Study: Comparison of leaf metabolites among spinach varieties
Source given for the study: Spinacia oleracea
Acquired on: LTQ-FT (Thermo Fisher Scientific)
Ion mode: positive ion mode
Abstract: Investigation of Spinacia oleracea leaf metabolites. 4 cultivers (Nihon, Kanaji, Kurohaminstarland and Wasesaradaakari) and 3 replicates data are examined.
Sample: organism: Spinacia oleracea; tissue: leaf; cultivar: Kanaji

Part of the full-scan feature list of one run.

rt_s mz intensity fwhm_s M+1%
1323 473.290 8.7e3 20 -
1327 376.042 2.3e4 53 -
1327 491.300 1.7e4 24 -
1330 469.354 1.6e4 60 -
1330 394.323 1.1e4 13 -
1332 841.333 3.4e4 8 -
1332 236.184 3.0e4 21 -
1332 181.122 2.7e4 7 -
1332 932.319 2.2e4 17 -
1332 378.031 2.0e4 19 -
1337 609.217 4.7e4 10 22
1337 142.097 2.7e4 21 -
1337 626.244 2.4e4 8 -
1337 252.088 1.1e4 13 -
1339 455.191 4.2e4 9 -
1339 252.085 2.3e4 13 -
1339 251.102 1.6e4 14 -
1341 198.185 1.3e4 70 -
1346 379.038 2.6e4 13 -
1348 541.281 1.3e4 11 -
1350 633.238 4.0e4 13 -
1350 425.092 3.1e4 9 -
1350 619.202 2.7e4 11 -
1350 506.202 2.2e4 13 -
1350 656.255 1.9e4 9 -
1350 810.398 1.3e4 24 -
1352 377.041 4.6e4 57 -
1352 266.232 4.5e4 18 -
1352 249.206 1.7e4 32 -
1352 188.020 7.6e3 18 -
1355 536.212 1.6e4 16 -
1355 649.234 1.3e4 13 -
1355 677.135 1.3e4 11 -
1355 188.019 7.4e3 33 -
1358 519.207 2.5e4 8 -
1358 536.233 1.1e4 11 -
1360 950.337 4.3e4 8 -
1360 933.310 3.3e4 8 -
1360 473.201 1.5e4 18 -
1360 501.211 1.4e4 8 -
1362 266.232 4.4e4 13 -
1364 294.597 2.3e4 11 -
1364 224.186 1.8e4 50 -
1364 394.323 1.2e4 33 -
1366 827.406 3.6e4 9 -
1366 235.179 2.8e4 136 -
1366 680.777 2.7e4 11 -
1366 142.097 2.7e4 29 -
1366 1119.521 2.3e4 13 -
1366 677.353 1.8e4 9 -
1366 973.465 1.5e4 7 -
1366 143.118 8.0e3 35 -
1375 639.239 1.8e4 13 -
1375 1018.449 1.7e4 11 -
1375 1018.320 1.5e4 8 -
1377 459.310 4.1e4 9 -
1377 477.321 2.8e4 9 -
1377 611.233 1.1e4 17 -
1379 927.351 2.0e4 9 -
1379 469.353 1.7e4 17 44
1379 224.185 1.6e4 20 -
1382 266.232 3.3e4 9 -
1382 810.399 2.1e4 17 -
1382 810.378 1.4e4 37 -
1384 623.197 1.6e4 18 -
1384 609.264 1.1e4 22 44
1386 827.406 3.0e4 10 -
1386 973.464 2.0e4 24 -
1388 509.129 2.3e4 8 -
1388 249.206 1.5e4 17 -
1390 787.396 1.5e4 15 -
1390 381.035 1.2e4 30 -
1390 609.229 8.9e3 17 -
1392 266.232 4.2e4 32 -
1392 377.041 3.9e4 24 22
1392 665.389 1.9e4 7 -
1395 308.124 4.3e4 7 -
1395 142.097 2.5e4 15 -
1395 378.030 2.0e4 13 -
1395 1495.732 1.2e4 24 -
1395 473.208 1.0e4 10 -
1397 291.095 3.7e4 13 -
1397 1268.589 3.3e4 9 -
1397 763.291 2.9e4 9 -
1397 987.479 2.2e4 11 -
1397 291.092 2.1e4 9 -
1397 677.353 1.4e4 13 -
1399 455.191 4.4e4 10 -
1399 581.187 3.3e4 11 -
1399 519.331 3.2e4 11 37
1399 841.422 2.6e4 8 -
1399 598.214 2.1e4 8 -
1399 955.461 1.3e4 10 -
1401 1136.547 3.5e4 9 -
1405 142.097 2.7e4 13 -
1405 394.332 9.6e3 37 -
1408 839.334 1.9e4 11 -
1410 739.389 3.0e4 8 -
1410 855.401 1.8e4 8 -
1410 224.185 1.7e4 27 -
1410 469.353 1.7e4 37 -
1410 811.919 1.5e4 62 -
1410 188.019 7.7e3 11 -
1412 540.612 3.6e4 71 -
1412 663.266 2.8e4 6 -
1412 609.300 8.4e3 30 -
1414 695.291 4.2e4 13 44
1414 249.206 1.3e4 18 -
1414 609.264 1.3e4 28 -
1416 873.411 3.3e4 9 46
1416 463.605 3.2e4 9 46
1416 423.616 2.8e4 9 -
1416 280.248 6.1e3 69 -
1416 143.118 5.4e3 14 -
1416 377.034 5.3e3 46 -
1418 770.265 2.5e4 9 -
1418 375.155 2.3e4 10 -
1418 626.244 2.0e4 16 -
1421 825.391 1.6e4 13 -
1421 987.443 1.2e4 13 -
1421 394.338 5.8e3 25 -
1424 495.331 4.3e4 6 -
1424 610.210 9.1e3 58 -
1424 189.017 5.3e3 21 -
1426 788.276 4.5e4 10 39
1427 188.018 6.7e3 31 -
1427 195.088 4.4e3 13 -
1429 377.041 4.4e4 42 -
1429 266.232 4.2e4 17 -
1429 378.557 1.8e4 13 -
1429 381.035 1.3e4 24 -
1429 593.216 7.6e3 7 -
1431 376.033 2.8e4 22 -
1431 250.552 1.9e4 27 -
1431 249.206 1.8e4 9 -
1431 378.031 1.8e4 23 -
1431 653.299 1.5e4 23 87
1431 224.185 1.3e4 13 -
1431 394.326 1.0e4 27 -
1433 677.134 3.9e4 20 -
1433 142.097 2.2e4 19 -
1433 1148.976 1.3e4 21 84
1436 865.140 3.6e4 18 95
1436 523.108 3.5e4 9 -
1436 1370.286 2.5e4 12 63
1436 236.183 2.2e4 14 -
1436 339.071 2.2e4 19 -
1436 1034.172 1.8e4 14 -
1436 1032.167 9.4e3 14 -
1438 947.344 4.4e4 23 66
1438 696.108 4.2e4 18 66
1438 1015.198 3.6e4 16 43
1438 527.076 2.9e4 25 57
1438 1053.145 1.8e4 19 -
1440 485.107 2.9e4 16 -
1440 356.097 2.2e4 21 -
1440 589.191 2.1e4 9 -
1440 678.137 1.1e4 23 -
1440 731.053 1.1e4 14 -
1440 1103.703 8.4e3 31 -
1440 380.023 5.1e3 48 -
1443 699.104 1.6e4 23 -
1443 207.159 7.6e3 26 -
1443 142.098 4.2e3 19 -
1445 266.232 4.5e4 16 14
1445 979.446 3.5e4 29 87
1445 517.191 1.8e4 10 -
1445 459.071 1.7e4 27 -
1445 464.049 1.3e4 25 -
1450 1001.458 3.8e4 10 -
1450 381.035 1.2e4 23 -
1450 633.515 1.2e4 16 -
1450 391.284 1.1e4 97 -
1450 188.020 8.1e3 20 -
1452 142.097 2.1e4 14 -
1454 810.379 1.1e4 16 -
1457 597.238 4.1e4 13 -
1457 825.390 2.6e4 13 36
1457 614.265 2.4e4 8 -
1457 649.394 1.6e4 6 -
1457 810.433 7.4e3 15 -
1459 509.129 2.8e4 11 -
1459 469.353 1.6e4 13 -
1459 198.185 1.1e4 26 -
1459 610.210 8.1e3 20 -
1463 188.019 8.3e3 35 -
1465 1131.381 3.1e4 13 51
1465 803.132 2.7e4 9 83
1465 142.097 2.1e4 13 -
1465 376.042 2.1e4 57 -
1465 1495.725 1.2e4 44 -
1465 394.333 1.2e4 26 -
1467 1062.236 3.7e4 10 62
1467 261.552 3.5e4 13 -
1467 261.558 3.0e4 10 -
1467 269.138 1.7e4 11 -
1467 249.206 1.5e4 42 -
1467 522.608 1.5e4 9 -
1467 142.098 4.5e3 13 -
1468 542.081 4.0e4 10 52
1468 261.550 3.3e4 9 -
1468 261.556 3.2e4 10 -
1468 523.130 3.0e4 10 -
1468 595.129 1.8e4 7 -
1468 1071.466 1.3e4 13 117
1468 378.043 9.1e3 49 -
1468 261.548 4.7e3 9 -
1470 266.232 4.4e4 25 -
1470 262.056 3.1e4 10 -
1470 523.068 9.2e3 13 -
1472 810.899 8.3e3 36 -
1473 142.097 2.4e4 25 -
1473 612.207 1.5e4 63 -
1476 567.134 1.6e4 12 -
1479 451.163 4.1e4 9 -
1479 236.184 2.6e4 15 -
1479 609.348 6.0e3 14 -
1481 394.320 9.9e3 25 -
1481 818.412 5.6e3 14 -
1481 380.022 5.6e3 17 -
1481 810.448 5.3e3 14 -
1483 677.281 2.9e4 20 53
1485 649.233 4.7e4 10 -
1485 666.260 4.6e4 9 -
1485 188.019 8.6e3 23 -
1487 818.286 1.6e4 9 -
1487 607.265 8.1e3 17 -
1487 324.207 7.2e3 12 -
1490 469.353 2.2e4 111 -
1495 1358.590 3.4e4 5 -
1495 696.324 3.3e4 10 -
1495 236.184 3.1e4 13 -
1495 339.642 3.1e4 8 -
1495 339.644 2.9e4 8 -
1495 142.097 2.8e4 20 -
1495 339.652 2.6e4 10 -
1495 695.292 1.6e4 10 47
1495 810.433 1.0e4 31 -
1495 226.433 9.8e3 8 -
1495 609.300 9.6e3 43 -
1495 239.212 6.8e3 16 -
1497 755.333 4.1e4 8 39
1497 266.232 3.9e4 16 -
1497 540.946 3.6e4 45 -
1497 679.799 3.4e4 8 -
1497 339.655 2.5e4 8 -
1497 380.141 2.2e4 8 -
1497 1150.060 1.7e4 8 -
1497 371.650 1.6e4 8 -
1497 609.263 1.4e4 25 -
1497 553.261 9.2e3 15 -
1497 1103.703 7.9e3 11 -
1502 810.879 1.5e4 98 -
1504 415.197 1.1e4 20 -
1504 391.284 9.9e3 10 -
1504 347.076 8.6e3 20 -
1504 143.118 7.0e3 23 -
1506 376.034 3.4e4 18 -
1508 693.276 2.2e4 15 -
1508 679.261 1.6e4 7 -
1508 679.367 1.1e4 10 -
1510 540.612 4.6e4 47 -
1510 811.383 8.7e3 20 -
1511 771.400 2.9e4 11 -
1511 188.019 8.7e3 17 -
1513 280.248 8.5e3 18 -
1515 142.097 2.8e4 19 -
1515 394.325 1.5e4 13 -
1515 378.043 5.8e3 17 -
1518 268.557 3.8e4 10 22
1518 179.042 2.4e4 8 -
1518 1078.974 1.8e4 13 -
1518 179.041 1.8e4 6 -
1518 224.185 1.4e4 18 -
1519 268.558 4.7e4 11 18
1519 1090.267 4.2e4 11 -
1519 1111.187 3.5e4 10 -
1519 536.623 2.1e4 10 -
1519 539.627 1.4e4 17 -
1521 547.144 3.6e4 7 -
1521 349.579 2.2e4 13 50
1521 537.092 1.8e4 9 -
1521 249.206 1.7e4 67 -
1521 537.148 1.2e4 15 -
1521 610.210 1.2e4 22 -
1521 537.158 7.2e3 7 -
1523 538.138 4.0e4 10 16
1523 142.097 2.9e4 29 -
1523 537.084 1.2e4 7 -
1525 198.185 1.1e4 86 -
1525 239.212 7.5e3 27 -
1526 659.270 1.8e4 10 -
1526 391.284 1.3e4 72 -
1528 236.184 3.5e4 37 -
1528 809.395 3.0e4 16 -
1528 1119.724 1.9e4 119 -
1531 455.351 1.1e4 17 -
1531 394.311 9.0e3 16 -
1535 224.185 1.3e4 22 -
1535 470.356 9.6e3 53 -
1537 811.918 2.5e4 66 -
1537 1495.724 1.2e4 43 -
1537 609.262 1.1e4 36 59
1539 377.041 3.9e4 21 16
1541 783.161 2.6e4 9 -
1541 611.287 2.1e4 62 -
1541 1128.255 1.3e4 19 -
1541 770.264 1.3e4 15 -
1541 188.019 9.9e3 39 -
1544 236.184 2.8e4 13 -
1544 812.417 7.7e3 31 -
1544 570.324 6.6e3 17 -
1544 380.037 4.7e3 17 -
1546 810.378 1.6e4 66 -
1548 540.946 3.9e4 69 -
1548 850.364 2.1e4 8 -
1548 609.264 1.3e4 48 -
1548 551.350 8.9e3 27 -
1548 189.018 6.3e3 21 -
1550 280.248 9.6e3 46 -
1552 266.232 3.8e4 43 -
1552 304.641 7.8e3 55 -
1554 718.788 2.2e4 7 -
1554 541.281 2.0e4 45 -
1554 607.264 9.5e3 43 -
1557 377.037 5.1e3 25 -
1559 811.382 7.4e3 52 -
1559 394.308 6.6e3 12 -
1561 679.368 2.5e4 14 -
1561 267.236 6.9e3 17 -
1564 236.184 3.2e4 27 -
1564 539.626 9.0e3 30 -
1564 609.299 7.0e3 43 -
1566 609.144 4.7e4 10 -
1566 731.131 1.8e4 16 140
1568 539.619 1.3e4 30 -
1568 547.620 9.9e3 18 -
1568 540.599 5.0e3 16 -
1571 627.257 1.0e4 14 -
1571 810.432 9.2e3 14 -
1571 380.038 5.2e3 25 -
1573 1029.595 2.2e4 18 -
1573 359.750 9.9e3 22 -
1573 1120.728 7.6e3 41 -
1577 959.484 4.0e4 8 -
1577 236.184 2.3e4 12 -
1577 731.465 2.2e4 42 -
1577 394.333 8.7e3 21 -
1579 731.298 2.4e4 49 84
1579 627.113 1.6e4 31 -
1579 224.185 1.6e4 10 -
1579 1029.928 1.3e4 14 -
1585 653.134 4.7e4 10 -
1585 672.780 4.4e4 12 63
1585 1119.522 3.2e4 14 -
1585 812.413 2.5e4 18 -
1585 1103.526 2.3e4 15 -
1585 664.791 2.2e4 10 82
1585 249.206 1.6e4 69 -
1585 223.434 8.9e3 16 -
1587 652.267 2.8e4 10 -
1587 1265.501 2.5e4 10 -
1587 207.159 2.2e4 18 -
1587 957.469 2.0e4 14 56
1589 1029.430 2.7e4 12 -
1592 236.184 3.4e4 10 -
1592 142.097 3.1e4 51 -
1592 663.374 3.1e4 12 -
1592 207.159 1.7e4 10 -
1594 825.426 3.8e4 10 44
1594 987.479 3.0e4 10 -
1594 143.118 8.7e3 53 -
1599 1028.929 1.5e4 44 155
1601 1029.094 2.4e4 16 -
1605 142.097 2.9e4 16 -
1608 825.352 3.0e4 16 43
1608 825.372 2.4e4 14 47
1608 533.711 2.0e4 13 -
1608 541.281 1.6e4 34 -
1611 987.388 9.7e3 21 -
1611 142.097 7.3e3 15 -
1613 1103.526 3.4e4 9 -
1613 825.426 2.7e4 9 -
1613 394.325 1.4e4 43 -
1619 706.636 2.3e4 9 -
1619 376.042 1.7e4 42 -
1619 520.575 8.0e3 10 -
1620 1041.118 4.4e4 11 42
1620 260.543 3.3e4 11 -
1620 540.066 2.6e4 11 67
1620 1129.365 2.2e4 11 -
1620 173.699 1.2e4 11 -
1622 260.548 3.2e4 15 -
1622 260.550 3.0e4 11 -
1622 142.097 3.0e4 13 -
1622 198.185 1.0e4 17 -
1625 759.400 4.6e4 8 -
1625 260.542 3.9e4 10 -
1625 521.115 1.7e4 10 -
1625 520.592 1.3e4 10 -
